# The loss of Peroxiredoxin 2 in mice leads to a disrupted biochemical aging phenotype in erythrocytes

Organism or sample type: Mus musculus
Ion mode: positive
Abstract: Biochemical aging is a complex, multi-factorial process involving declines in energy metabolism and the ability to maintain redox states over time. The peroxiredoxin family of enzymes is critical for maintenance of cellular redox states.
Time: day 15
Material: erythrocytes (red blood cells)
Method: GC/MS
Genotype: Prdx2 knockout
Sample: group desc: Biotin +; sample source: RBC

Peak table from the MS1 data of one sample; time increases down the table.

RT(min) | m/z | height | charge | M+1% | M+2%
16.77 | 279.8 | 1.1e5 | - | - | -
16.77 | 131.1 | 5.8e4 | - | - | -
16.77 | 428.5 | 6.9e4 | - | - | -
16.78 | 204.2 | 1.1e5 | - | - | -
16.78 | 103.0 | 8.8e4 | - | - | -
16.78 | 117.1 | 6.8e4 | - | - | -
16.78 | 342.1 | 2.0e5 | - | - | -
16.78 | 328.2 | 6.4e4 | - | - | -
16.79 | 190.4 | 9.1e4 | - | - | -
16.79 | 222.6 | 5.9e4 | - | - | -
16.80 | 116.8 | 8.7e4 | - | - | -
16.80 | 103.9 | 6.1e4 | - | - | -
16.80 | 430.1 | 1.2e5 | - | - | -
16.80 | 146.2 | 1.1e5 | - | - | -
16.81 | 265.1 | 1.3e5 | - | - | -
16.81 | 415.1 | 9.7e4 | - | - | -
16.81 | 279.2 | 7.7e4 | - | - | -
16.81 | 210.1 | 7.6e4 | - | - | -
16.81 | 340.2 | 7.1e4 | - | - | -
16.81 | 284.2 | 6.4e4 | - | - | -
16.82 | 135.1 | 1.1e5 | - | - | -
16.82 | 248.7 | 7.7e4 | - | - | -
16.82 | 175.3 | 6.6e4 | - | - | -
16.83 | 356.1 | 8.4e4 | - | - | -
16.83 | 178.2 | 6.7e4 | - | - | -
16.83 | 205.1 | 1.5e5 | - | - | -
16.83 | 116.7 | 6.3e4 | - | - | -
16.83 | 132.1 | 8.9e4 | - | - | -
16.83 | 197.2 | 6.9e4 | - | - | -
16.84 | 95.6 | 1.2e5 | - | - | -
16.84 | 189.3 | 6.5e4 | - | - | -
16.84 | 295.0 | 6.2e4 | - | - | -
16.85 | 132.7 | 1.3e5 | - | - | -
16.85 | 326.7 | 1.1e5 | - | - | -
16.85 | 265.2 | 9.2e4 | - | - | -
16.85 | 266.2 | 9.1e4 | - | - | -
16.85 | 325.9 | 8.4e4 | - | - | -
16.85 | 194.1 | 8.1e4 | - | - | -
16.85 | 428.7 | 7.1e4 | - | - | -
16.85 | 340.5 | 2.1e5 | - | - | -
